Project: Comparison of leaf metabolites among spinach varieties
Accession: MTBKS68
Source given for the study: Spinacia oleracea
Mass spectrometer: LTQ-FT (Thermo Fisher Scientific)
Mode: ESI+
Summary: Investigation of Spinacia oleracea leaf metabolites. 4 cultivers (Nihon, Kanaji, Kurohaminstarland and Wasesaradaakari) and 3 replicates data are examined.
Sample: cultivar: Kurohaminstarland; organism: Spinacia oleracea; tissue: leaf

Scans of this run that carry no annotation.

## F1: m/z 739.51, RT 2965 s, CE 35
597.56 219
598.41 999

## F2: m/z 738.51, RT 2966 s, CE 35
597.39 999
598.03 11

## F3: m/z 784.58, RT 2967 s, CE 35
261.32 79
313.66 59
335.45 210
387.21 65
443.41 62
446.15 149
475.19 65
502.41 252
504.45 999
520.13 113
522.48 545
553.71 887
573.62 129
575.04 51
576.39 62
589.56 227
590.46 93
591.34 70
642.90 341
643.57 511
644.91 406
662.71 58
668.39 104
686.71 80
687.56 88
739.85 309
740.60 298
766.81 278

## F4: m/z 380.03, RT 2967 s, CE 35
310.02 21
311.19 133
311.96 999

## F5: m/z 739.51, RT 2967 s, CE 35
597.49 177
598.39 999

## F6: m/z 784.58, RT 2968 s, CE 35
277.22 181
313.15 295
335.25 530
502.48 690
504.36 711
505.26 274
513.37 166
520.44 288
522.30 696
553.71 999
556.30 166
572.54 414
573.46 274
591.37 350
599.85 168
600.58 208
625.55 127
628.47 195
643.29 534
666.95 205
671.39 121
685.87 287
686.47 140
723.51 167
724.94 245
751.17 218
761.40 212
766.05 158

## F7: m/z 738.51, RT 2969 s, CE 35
597.37 999

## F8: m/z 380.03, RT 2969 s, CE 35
311.92 999

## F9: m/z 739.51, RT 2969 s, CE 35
597.42 258
598.39 999
599.02 10

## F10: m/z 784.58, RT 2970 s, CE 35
261.12 141
265.31 70
313.32 67
335.25 161
443.23 107
500.37 70
502.24 876
503.47 71
504.32 284
520.58 73
522.37 636
524.88 245
526.37 117
549.45 82
553.38 999
573.44 374
575.34 182
591.16 138
601.18 72
626.68 94
642.28 115
643.42 274
666.79 59
685.17 98
686.26 91
739.19 62
766.24 344
776.17 105

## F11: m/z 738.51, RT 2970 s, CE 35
597.38 999

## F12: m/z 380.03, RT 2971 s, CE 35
310.20 15
311.90 999
